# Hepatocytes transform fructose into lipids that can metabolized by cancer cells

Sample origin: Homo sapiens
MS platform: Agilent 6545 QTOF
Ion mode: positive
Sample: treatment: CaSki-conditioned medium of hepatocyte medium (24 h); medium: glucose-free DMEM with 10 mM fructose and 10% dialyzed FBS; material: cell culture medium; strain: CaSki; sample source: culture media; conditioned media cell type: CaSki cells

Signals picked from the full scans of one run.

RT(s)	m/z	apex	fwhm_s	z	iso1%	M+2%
498	257.3	4.2e2	3	-	-	-
499	936.6	3.5e2	17	-	-	-
499	1320.7	2.8e2	3	-	-	-
500	660.7	3.6e2	6	-	-	-
502	281.3	2.9e2	5	-	-	-
502	654.8	2.5e2	3	-	-	-
502	257.3	4.4e2	14	-	-	-
504	786.8	2.8e2	6	-	-	-
504	776.5	2.6e2	7	-	-	-
507	660.8	4.1e2	21	-	-	-
507	632.8	3.7e2	26	-	-	-
508	484.4	4.6e2	11	-	-	-
508	572.4	3.8e2	12	-	-	-
508	452.4	4.4e2	5	-	-	-
508	236.9	3.6e2	4	-	-	-
508	265.3	2.9e2	6	-	-	-
508	1342.7	2.8e2	3	-	-	-
509	564.6	3.2e2	4	-	-	-
509	616.5	3.6e2	29	-	-	-
509	1188.7	3.1e2	6	-	-	-
509	654.8	2.8e2	7	-	-	-
510	440.4	3.1e2	4	-	-	-
510	818.6	2.6e2	3	-	-	-
511	265.3	3.8e2	4	-	-	-
513	667.5	3.8e2	6	-	-	-
514	936.6	3.0e2	11	-	-	-
515	1166.7	4.0e2	6	-	-	-
515	864.5	2.6e2	4	-	-	-
516	588.8	3.7e2	46	-	-	-
516	672.4	2.9e2	2	-	-	-
517	645.5	3.8e2	6	-	-	-
517	858.7	2.8e2	5	-	-	-
518	236.9	3.5e2	7	-	-	-
519	390.9	3.5e2	11	-	-	-
520	408.3	3.7e2	4	-	-	-
522	623.5	5.3e2	7	-	-	-
522	632.8	3.7e2	12	-	-	-
523	858.7	2.6e2	6	-	-	-
523	398.4	4.2e2	15	-	-	-
524	624.0	3.8e2	3	-	-	-
